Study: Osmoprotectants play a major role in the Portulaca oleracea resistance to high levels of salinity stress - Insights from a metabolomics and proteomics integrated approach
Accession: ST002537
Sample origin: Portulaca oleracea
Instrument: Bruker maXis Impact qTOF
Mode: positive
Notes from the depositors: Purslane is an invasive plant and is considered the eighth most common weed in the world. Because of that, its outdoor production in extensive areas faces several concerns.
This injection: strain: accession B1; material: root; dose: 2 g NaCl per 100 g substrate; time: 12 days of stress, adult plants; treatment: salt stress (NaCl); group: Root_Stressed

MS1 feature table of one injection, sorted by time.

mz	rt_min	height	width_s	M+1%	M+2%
367.1	11.75	1.0e3	44	-	-
307.2	11.76	2.5e3	7	-	-
323.1	11.76	2.4e3	3	-	-
631.5	11.76	1.6e3	15	53	-
523.9	11.76	9.2e2	36	-	-
308.2	11.76	9.1e2	20	-	-
647.5	11.77	2.2e3	8	64	-
433.3	11.77	9.0e2	13	-	-
475.4	11.79	2.0e3	14	-	-
293.2	11.79	1.5e3	36	-	-
453.8	11.79	1.1e3	9	-	-
816.9	11.79	9.1e2	7	-	-
453.5	11.80	1.7e3	5	-	-
461.4	11.80	1.2e3	7	-	-
867.6	11.80	8.4e2	13	-	-
327.1	11.81	1.5e3	9	-	-
681.5	11.81	1.1e3	9	-	-
430.9	11.82	1.2e3	5	-	-
926.2	11.82	1.1e3	34	-	-
810.1	11.82	1.0e3	18	-	-
489.8	11.82	8.6e2	8	-	-
505.9	11.83	1.2e3	143	-	-
491.4	11.83	1.1e3	10	-	-
751.5	11.84	1.3e3	7	-	-
344.2	11.84	1.3e3	7	-	-
954.7	11.84	9.9e2	22	74	-
471.5	11.85	1.4e3	14	-	-
642.8	11.85	1.1e3	5	-	-
406.3	11.85	9.6e2	14	-	-
816.6	11.85	8.6e2	6	-	-
700.8	11.86	9.6e2	9	-	-
315.2	11.86	9.3e2	8	-	-
285.0	11.87	1.5e3	15	-	-
809.6	11.87	9.2e2	6	-	-
307.2	11.88	2.3e3	7	-	-
453.5	11.88	1.1e3	4	-	-
777.9	11.88	1.0e3	21	-	-
797.2	11.88	8.4e2	4	-	-
397.3	11.89	9.7e2	11	-	-
430.9	11.89	8.2e2	6	-	-
